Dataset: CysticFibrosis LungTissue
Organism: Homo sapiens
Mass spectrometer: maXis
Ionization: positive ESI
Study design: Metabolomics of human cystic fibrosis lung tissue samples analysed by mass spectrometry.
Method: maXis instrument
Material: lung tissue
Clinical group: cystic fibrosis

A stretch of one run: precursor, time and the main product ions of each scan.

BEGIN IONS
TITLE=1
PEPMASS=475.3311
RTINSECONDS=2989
273.2350 100
274.1684 45
473.1108 52
473.3388 66
END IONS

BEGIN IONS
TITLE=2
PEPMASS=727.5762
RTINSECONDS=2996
124.9995 5
146.9881 4
184.0736 26
185.0704 4
337.2715 4
545.5068 5
666.7571 4
667.4190 4
685.4376 100
686.4427 64
687.4388 22
687.5334 6
688.4278 6
708.5566 4
723.8477 6
724.4147 6
724.5258 5
725.4083 3
725.5366 6
END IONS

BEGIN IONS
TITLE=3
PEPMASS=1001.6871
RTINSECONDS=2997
341.2632 5
439.3041 6
521.3306 7
686.4437 5
780.5480 5
782.5438 5
804.5444 6
809.5894 7
966.6272 5
967.0724 4
997.6260 8
1001.6736 100
END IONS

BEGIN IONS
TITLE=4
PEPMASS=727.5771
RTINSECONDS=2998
124.9954 4
146.9776 5
161.9708 4
184.0184 4
184.0734 18
327.1926 4
337.2641 5
384.4244 4
475.3458 3
543.4829 3
587.5471 2
589.5441 3
626.3749 4
685.4394 100
686.4392 40
687.4403 15
725.4645 4
725.5834 4
END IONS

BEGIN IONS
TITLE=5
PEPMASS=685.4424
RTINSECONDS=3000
319.2216 2
320.2323 2
594.3975 1
636.8112 2
637.1918 2
655.2138 2
682.0814 1
682.3981 1
682.6106 1
683.2689 2
683.3278 1
683.4153 3
683.6244 1
685.4344 100
END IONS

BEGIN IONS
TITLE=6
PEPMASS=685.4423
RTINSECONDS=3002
383.3141 1
409.3269 1
410.3474 1
477.3695 2
649.9516 2
669.3456 1
681.9257 1
683.2300 1
683.3732 1
683.4620 1
685.4369 100
END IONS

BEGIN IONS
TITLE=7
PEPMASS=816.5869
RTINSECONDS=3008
135.1082 9
146.9808 10
150.1285 100
151.1301 20
164.0087 9
184.0745 23
598.4783 5
611.5524 7
633.5089 8
675.5316 6
755.5224 5
757.5284 6
758.5057 5
780.5377 8
782.5789 7
812.4575 6
813.0222 5
813.4808 7
813.5314 9
814.6045 7
814.6509 7
816.5852 24
END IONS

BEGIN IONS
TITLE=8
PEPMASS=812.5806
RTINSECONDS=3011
120.0765 2
135.1022 6
146.9782 2
150.1280 100
151.1324 12
184.0735 18
185.0830 6
633.5514 3
757.5096 2
806.5814 2
808.5711 6
809.5801 4
810.6058 8
811.0434 2
812.5710 3
END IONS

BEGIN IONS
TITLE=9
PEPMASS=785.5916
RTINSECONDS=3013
122.0977 25
146.9822 30
147.9800 8
184.0744 100
185.0738 12
209.1168 10
467.2659 7
577.5374 22
578.5214 15
579.5381 7
598.4725 7
598.5103 8
599.4993 24
600.5086 11
601.5010 12
723.4837 10
724.5051 7
755.4725 9
780.5608 8
781.5567 35
782.5688 82
783.5775 77
END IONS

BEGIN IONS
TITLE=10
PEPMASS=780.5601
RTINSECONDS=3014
122.0968 5
146.9832 82
184.0744 48
263.2372 7
465.2464 8
575.4960 27
576.5156 8
577.5219 18
578.5308 9
597.4906 37
598.4946 10
599.5093 20
600.5040 10
721.4962 10
722.4793 14
723.4968 11
760.6146 5
777.4879 8
778.0015 13
778.5305 6
778.9832 5
780.5553 100
END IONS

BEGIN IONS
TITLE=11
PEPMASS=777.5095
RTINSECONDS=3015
119.0656 5
146.9843 100
184.0728 19
441.2392 6
465.2374 7
575.5064 33
576.5056 8
577.5083 10
597.4869 94
598.4889 23
599.5018 26
719.4724 6
721.4795 56
722.4832 16
723.4910 16
724.5068 6
732.5099 6
773.9910 7
774.5400 14
775.5402 6
775.5586 7
777.5015 33
END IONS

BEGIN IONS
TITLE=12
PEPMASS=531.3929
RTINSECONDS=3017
438.2094 6
531.3855 100
END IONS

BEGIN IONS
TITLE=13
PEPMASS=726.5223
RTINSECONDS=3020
184.0718 3
223.1314 3
283.1623 3
339.2971 3
349.2505 3
460.2810 2
521.4386 4
551.3438 2
585.4971 4
585.5356 3
668.5082 2
685.4365 100
686.4329 48
687.4419 21
687.5848 3
688.4243 3
688.4600 3
704.4479 4
722.9936 3
723.1670 3
723.4841 4
724.5240 4
END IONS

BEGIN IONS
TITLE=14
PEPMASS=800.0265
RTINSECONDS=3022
121.0912 12
136.1129 100
137.1173 9
146.9838 10
184.0705 24
185.0755 13
599.4965 15
621.4599 8
739.5412 6
780.5334 5
781.5475 8
782.5397 6
795.5959 5
796.5478 12
796.5903 8
797.5175 6
797.6122 12
798.4443 7
798.5104 8
END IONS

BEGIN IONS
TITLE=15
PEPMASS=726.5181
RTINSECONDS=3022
146.9798 4
184.0814 3
244.1732 3
262.2755 2
339.2874 4
349.2191 3
544.5103 4
545.4355 2
587.5554 2
683.5269 3
685.4366 100
685.5812 7
685.6767 2
686.4346 40
687.4501 18
687.5471 3
688.4553 3
691.3717 3
723.4406 2
724.5734 3
END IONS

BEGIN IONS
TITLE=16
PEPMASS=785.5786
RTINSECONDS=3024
122.0966 10
125.1067 3
146.9821 52
147.9865 4
184.0742 100
185.0763 7
239.2368 4
577.5154 19
578.5181 13
597.4838 3
598.4918 6
599.4966 24
599.5919 4
600.5073 17
722.4785 5
723.4906 9
724.4860 6
780.5554 5
781.5534 20
782.5623 41
783.5635 33
785.5865 8
END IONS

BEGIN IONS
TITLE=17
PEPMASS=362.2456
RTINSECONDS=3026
158.9693 5
226.9505 10
300.8780 4
360.3346 5
362.2421 100
END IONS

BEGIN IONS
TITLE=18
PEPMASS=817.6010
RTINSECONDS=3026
146.9832 16
150.1278 100
151.1315 27
152.1358 12
158.0992 10
184.0763 29
441.2411 13
633.5042 13
754.5486 12
757.4984 16
758.5314 12
758.5994 12
780.5362 10
782.5598 9
804.5798 10
813.5222 10
814.5348 10
814.5951 13
814.7639 11
815.5527 10
815.7013 16
817.5956 29
END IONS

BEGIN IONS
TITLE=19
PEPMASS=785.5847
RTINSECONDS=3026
119.0667 7
122.0964 11
135.1165 7
137.1322 9
146.9821 43
147.9773 6
148.9816 6
184.0751 100
185.0776 10
576.4921 7
577.5284 13
578.5264 16
598.4955 8
599.4913 17
600.5008 16
601.5137 9
723.4990 12
724.5184 6
780.5424 8
781.5575 22
782.5626 87
783.5677 61
END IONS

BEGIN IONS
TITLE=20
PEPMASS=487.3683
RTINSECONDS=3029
349.2162 6
350.1967 6
417.2376 5
485.3164 6
485.4072 6
487.3634 100
END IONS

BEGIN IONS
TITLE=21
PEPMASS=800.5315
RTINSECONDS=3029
136.1118 100
137.1157 20
138.1212 17
146.9796 20
184.0725 23
239.2194 7
621.4825 17
622.4757 9
623.4937 16
645.5097 11
698.4484 7
722.4254 8
766.9948 10
780.5512 9
782.6029 10
783.5759 9
797.5356 9
797.6262 14
798.5023 8
798.5518 9
798.6032 9
798.6443 9
END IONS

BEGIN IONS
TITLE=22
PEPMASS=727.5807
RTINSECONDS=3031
146.9789 3
184.0721 12
522.5254 2
524.3429 3
544.5337 2
545.4919 2
551.3170 3
639.3412 3
684.4902 2
685.4309 100
686.4375 54
686.6671 2
687.0964 2
687.4430 21
688.4344 3
689.4437 3
703.4163 2
END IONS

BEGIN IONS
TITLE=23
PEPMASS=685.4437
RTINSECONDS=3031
319.2223 61
409.3128 63
518.8136 59
603.1796 41
615.4753 48
637.2003 60
650.9685 40
681.4426 48
682.5154 50
683.2281 56
683.2626 96
683.4300 100
END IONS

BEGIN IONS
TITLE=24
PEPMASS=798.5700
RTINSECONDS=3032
50.8967 7
102.0227 7
121.0938 10
133.0765 6
136.1121 100
137.1170 21
146.9876 13
167.9985 7
184.0761 45
185.0703 9
597.4801 9
599.5188 5
638.6035 7
655.5259 6
754.3554 6
780.5413 12
781.5330 9
782.5724 10
783.5869 9
795.4906 6
795.6139 12
796.5397 15
END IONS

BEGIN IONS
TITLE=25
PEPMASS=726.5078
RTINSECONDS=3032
146.9808 2
184.0730 4
447.3081 4
544.5118 4
587.5207 2
668.4169 2
668.5040 4
677.0795 2
685.4329 100
686.4399 65
687.4388 15
687.5355 3
688.4266 5
723.8197 3
724.5422 3
726.5063 5
END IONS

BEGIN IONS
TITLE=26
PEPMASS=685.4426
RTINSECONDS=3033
304.6821 1
319.2270 1
365.3403 1
617.4985 1
637.1913 1
683.2422 1
683.4463 1
683.6911 1
685.4346 100
END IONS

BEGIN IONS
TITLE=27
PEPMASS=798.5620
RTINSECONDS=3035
121.0893 5
136.1124 100
137.1128 7
139.1243 6
146.9802 16
184.0731 31
185.0754 6
265.2504 5
356.9230 6
453.9627 6
628.5030 5
665.6066 5
727.5386 5
758.5677 5
781.5640 5
784.5268 5
794.5237 6
795.5126 10
795.6039 18
795.6611 6
796.5052 11
796.6105 13
END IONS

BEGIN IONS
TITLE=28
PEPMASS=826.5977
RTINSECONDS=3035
89.9522 6
146.9812 21
162.1107 14
164.1438 100
165.1522 9
184.0753 14
584.8664 6
623.4979 7
625.5259 8
645.4896 15
646.4881 13
647.5041 19
648.4764 8
648.5089 7
755.5330 14
769.4615 7
771.4745 7
811.6301 6
823.6281 7
823.6901 7
824.5591 8
824.6448 15
END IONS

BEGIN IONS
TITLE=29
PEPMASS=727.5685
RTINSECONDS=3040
102.0649 2
184.0758 10
551.3355 2
685.4354 100
686.4355 39
687.4418 11
727.5671 3
END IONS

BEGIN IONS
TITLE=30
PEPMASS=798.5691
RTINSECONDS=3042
124.9909 6
136.1108 100
137.0681 5
137.1143 5
146.9842 8
184.0714 23
597.4940 7
749.5060 7
755.7837 5
757.5160 8
759.5267 6
762.0162 6
780.5331 8
780.5709 11
781.5556 10
782.5372 10
783.5502 7
794.5286 8
794.5860 8
795.0548 7
795.5864 16
796.5303 18
END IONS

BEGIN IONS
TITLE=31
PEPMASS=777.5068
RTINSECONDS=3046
146.9835 64
164.0023 10
184.0737 46
197.1241 10
239.2486 15
359.7504 9
463.2229 10
465.2317 15
575.4969 33
576.5222 11
577.5067 10
597.4883 100
598.4894 38
599.5006 23
721.4688 87
722.4768 17
723.4925 26
724.4521 10
731.5001 23
774.5321 22
775.5378 30
777.5043 45
END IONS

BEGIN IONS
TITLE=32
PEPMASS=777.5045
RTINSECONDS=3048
145.9924 12
146.9813 69
166.1286 8
184.0733 31
263.2328 8
467.2490 17
575.4982 37
576.4996 15
577.5228 13
597.4871 100
598.4932 45
599.4899 14
633.5188 9
721.4748 70
722.4952 39
723.4853 11
731.4881 9
733.4830 10
774.5178 24
774.5649 15
775.5543 20
777.4956 59
END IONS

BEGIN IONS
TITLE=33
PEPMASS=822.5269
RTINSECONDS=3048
88.8808 7
149.1169 5
158.1002 6
161.1059 19
162.0953 5
164.1441 100
165.1493 11
184.0783 10
317.1899 8
633.5359 4
695.4626 10
754.5245 13
755.5311 6
755.9774 6
756.5594 5
757.4717 6
769.4608 7
819.5510 5
819.5968 7
820.4821 8
820.5372 5
822.5186 11
END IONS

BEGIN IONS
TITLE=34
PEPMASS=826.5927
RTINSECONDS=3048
146.9807 23
148.1042 5
161.1050 6
162.1047 8
164.1444 100
165.1470 13
184.0719 17
625.5051 9
626.5432 6
645.4789 10
645.5704 6
646.4852 7
647.4984 28
755.4824 6
770.4482 5
771.5087 8
782.5539 6
822.5236 6
823.6267 9
824.5978 8
824.6329 7
824.7170 6
END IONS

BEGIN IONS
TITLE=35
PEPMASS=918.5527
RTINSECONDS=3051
146.9805 30
255.1606 30
469.3741 40
578.5360 28
599.5131 30
600.5047 27
721.4470 30
722.5378 29
723.4949 36
780.5648 98
781.5479 100
782.5879 53
783.5599 36
829.6504 28
848.5619 62
849.5444 45
849.6262 39
850.5379 39
887.5472 59
915.0732 43
915.6755 66
916.5356 78
END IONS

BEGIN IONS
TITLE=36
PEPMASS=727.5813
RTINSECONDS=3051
146.9797 2
184.0715 14
281.1826 2
685.2606 3
685.4355 100
685.6406 3
686.4437 46
687.4486 15
688.4384 3
725.3896 2
725.5381 3
END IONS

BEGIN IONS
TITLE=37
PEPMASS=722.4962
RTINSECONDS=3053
146.9829 3
184.0748 16
552.3346 3
664.4706 3
685.4345 100
686.4438 41
686.5710 6
687.4443 4
703.4310 4
719.5718 6
720.5555 9
END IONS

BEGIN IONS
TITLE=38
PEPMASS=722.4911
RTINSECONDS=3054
125.0006 3
184.0742 14
185.0809 2
337.2693 3
364.2766 3
377.9188 3
543.4249 4
577.5089 3
577.5668 3
584.8675 4
626.7802 3
663.4377 3
685.4335 100
686.4426 41
687.4363 2
689.4255 3
689.7946 4
718.5567 3
719.5270 6
719.5662 6
720.5784 6
722.4894 6
END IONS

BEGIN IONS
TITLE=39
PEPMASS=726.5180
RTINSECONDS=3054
219.1051 2
390.2787 2
629.4778 2
684.4375 2
685.4350 100
686.4396 46
687.4475 21
688.4337 5
722.5165 4
722.9927 2
723.4778 3
724.5546 2
726.5188 6
END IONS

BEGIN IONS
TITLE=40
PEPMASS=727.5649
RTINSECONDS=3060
146.9844 4
184.0780 4
388.2586 2
495.2787 2
685.4369 100
686.4406 50
687.4401 16
688.4352 2
701.8111 2
725.4301 2
END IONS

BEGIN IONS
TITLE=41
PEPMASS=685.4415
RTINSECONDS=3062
317.2065 1
383.3183 1
683.4464 1
685.4349 100
END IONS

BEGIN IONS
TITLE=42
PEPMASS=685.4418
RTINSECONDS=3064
317.2201 1
615.4703 1
615.7416 1
675.2071 1
676.1716 1
682.4880 1
682.8621 1
683.2381 1
685.4341 100
END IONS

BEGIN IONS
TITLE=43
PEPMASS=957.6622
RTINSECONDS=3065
299.1105 52
491.3184 44
597.4899 64
621.4750 44
686.4247 53
695.4390 53
715.4853 53
721.4384 45
722.4823 60
730.5576 50
756.5376 50
780.5491 47
781.5728 50
782.5379 97
783.5546 55
828.5486 60
831.5658 48
886.6240 59
923.0294 52
953.7515 100
954.1354 53
955.7014 58
END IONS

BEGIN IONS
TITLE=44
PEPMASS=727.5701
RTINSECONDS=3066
126.0670 2
146.9787 2
184.0749 7
337.2742 4
544.5048 2
664.4224 2
685.4322 100
685.5693 4
686.4352 45
686.5586 3
687.4360 15
687.5223 3
688.4692 3
724.4809 3
727.5752 5
END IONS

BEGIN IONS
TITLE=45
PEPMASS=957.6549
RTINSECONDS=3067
146.9797 11
462.3444 5
571.4601 5
721.4753 3
773.5370 3
780.5266 4
780.5909 5
781.5692 4
782.5753 5
785.5620 5
820.5004 6
830.5650 3
839.5939 6
840.5892 4
841.5930 4
938.2859 5
953.6103 4
954.7924 4
955.6092 4
955.7619 4
955.9445 6
957.6552 100
END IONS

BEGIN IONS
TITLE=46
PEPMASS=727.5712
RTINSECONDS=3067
184.0743 6
361.2855 2
544.5300 2
685.4365 100
686.4399 48
687.4370 14
688.4470 6
END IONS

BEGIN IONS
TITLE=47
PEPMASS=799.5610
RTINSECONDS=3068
121.0874 5
136.1129 100
137.1135 14
146.9812 11
150.1210 6
167.9796 3
184.0757 19
270.1953 4
413.2654 4
543.3630 4
578.5032 4
598.4980 4
621.4852 4
657.5350 4
721.4800 4
733.4889 3
756.3950 4
795.6020 5
796.5344 9
796.5902 6
797.5227 12
797.6255 9
END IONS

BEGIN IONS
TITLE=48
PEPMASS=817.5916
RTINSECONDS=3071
135.1038 9
136.1014 7
146.9824 8
150.1287 100
151.1315 26
152.1343 17
158.0981 8
184.0726 8
185.0719 8
273.1732 6
288.2575 6
633.6161 7
757.4867 8
780.5380 8
781.5167 7
783.5779 6
814.5527 10
814.5996 12
814.6232 6
815.5942 9
815.6363 6
817.5927 7
END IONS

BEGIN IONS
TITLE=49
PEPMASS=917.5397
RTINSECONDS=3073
95.0904 30
146.9783 41
260.1729 23
470.3596 36
597.4809 54
599.4935 28
721.4671 35
780.5475 100
781.5338 29
781.5779 26
782.5582 82
782.6208 26
783.5586 37
848.5114 51
849.5518 51
850.5294 27
887.5315 24
888.0607 34
913.6312 25
914.5774 24
914.7350 28
915.6584 37
END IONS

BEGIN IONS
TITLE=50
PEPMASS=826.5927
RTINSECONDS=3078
146.9841 25
161.1089 21
164.1451 100
165.1449 25
168.1517 6
184.0723 11
339.3037 7
340.2888 6
393.2332 6
573.4656 8
623.4902 8
645.4711 11
646.5191 7
647.4907 13
757.5870 6
769.4631 6
771.5000 12
785.3755 6
789.3386 6
823.5172 9
824.5640 7
826.5821 7
END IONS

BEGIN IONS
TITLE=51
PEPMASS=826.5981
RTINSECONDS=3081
146.9822 17
161.1031 17
162.1290 7
164.1443 100
165.1180 5
165.1440 11
184.0717 8
191.0940 5
216.1546 5
335.2296 7
441.2313 6
646.4811 8
647.5079 9
648.4838 8
742.5216 6
755.5103 6
755.9993 6
769.4484 8
771.4801 6
785.3412 6
787.3420 7
824.6128 6
END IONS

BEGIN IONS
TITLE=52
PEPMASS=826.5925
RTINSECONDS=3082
146.9829 10
157.1266 6
161.1065 13
164.1450 100
165.1441 21
166.1567 10
184.0810 13
645.4872 9
646.4841 8
647.5048 18
648.5037 5
697.4910 6
698.4785 7
737.7493 7
755.5311 10
771.4854 6
786.3463 8
787.3203 6
791.9864 7
822.5290 8
823.6613 8
824.6262 10
END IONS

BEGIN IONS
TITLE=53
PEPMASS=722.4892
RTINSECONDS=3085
184.0719 10
337.2687 3
339.2939 5
543.4481 3
577.5285 3
578.5301 5
579.5273 4
667.4478 4
669.5688 4
685.4342 100
686.4420 38
687.4340 3
689.4482 4
689.9514 7
690.1891 4
718.5188 3
719.4614 4
719.5178 3
719.6105 7
719.8714 3
720.5664 8
722.4785 12
END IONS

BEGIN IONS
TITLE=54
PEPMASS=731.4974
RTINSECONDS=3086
146.9792 11
184.0741 100
339.2858 7
545.4935 7
551.3231 6
607.3793 7
663.4528 10
664.4731 10
665.5413 11
685.4277 6
686.4378 50
686.5511 8
687.4478 35
687.5732 13
688.4396 16
689.4340 9
727.5859 9
728.4805 7
728.5700 8
729.5320 8
729.9742 11
731.4926 40
END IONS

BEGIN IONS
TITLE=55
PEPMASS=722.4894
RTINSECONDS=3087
184.0775 12
185.0827 3
397.2781 4
399.2794 3
544.5312 3
551.3249 4
578.5123 4
585.4984 3
668.4783 5
685.4351 100
686.4390 34
688.3137 4
718.5339 4
718.9565 4
719.5723 5
720.5650 7
END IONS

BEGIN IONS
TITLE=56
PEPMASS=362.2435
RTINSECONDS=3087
158.9649 8
226.9510 11
360.3157 6
362.2446 100
END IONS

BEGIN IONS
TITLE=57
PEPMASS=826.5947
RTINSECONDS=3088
89.1025 6
146.9835 15
161.1074 14
162.1094 6
164.1450 100
165.1470 34
167.0866 6
183.2108 6
184.0724 13
645.4894 11
647.4891 14
647.5054 13
741.5651 6
754.5114 6
771.4872 8
780.5338 7
785.3137 8
791.0117 6
823.0272 7
823.6960 8
824.5398 8
825.0263 7
END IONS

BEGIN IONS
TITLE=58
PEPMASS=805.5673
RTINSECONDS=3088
146.9810 20
147.0902 7
150.8344 8
184.0748 100
185.0799 12
491.2480 7
621.4926 8
623.4879 12
627.5336 9
647.4887 7
745.4722 7
748.5300 11
768.5367 9
780.5569 13
781.5287 8
802.5297 19
802.6644 7
803.0694 7
803.5161 11
803.5677 17
803.6390 9
805.5675 17
END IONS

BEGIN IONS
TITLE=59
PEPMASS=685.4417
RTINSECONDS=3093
136.1151 1
150.1237 1
317.2018 1
409.3154 1
467.4113 1
495.8618 1
619.5413 1
637.1991 1
638.1846 1
648.9308 1
677.4230 1
682.5604 1
683.2560 1
683.4282 1
683.6218 1
685.4361 100
END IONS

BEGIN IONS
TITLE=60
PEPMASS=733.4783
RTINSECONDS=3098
150.1279 7
183.1761 4
184.0751 100
185.0793 13
186.0787 6
453.3431 5
494.3420 4
496.2843 4
551.3116 4
552.3245 6
607.3833 7
663.4360 10
665.4641 4
669.5406 6
688.5559 4
689.4381 6
690.1084 6
700.4619 4
730.9686 4
731.4788 12
731.5668 14
733.4714 51
END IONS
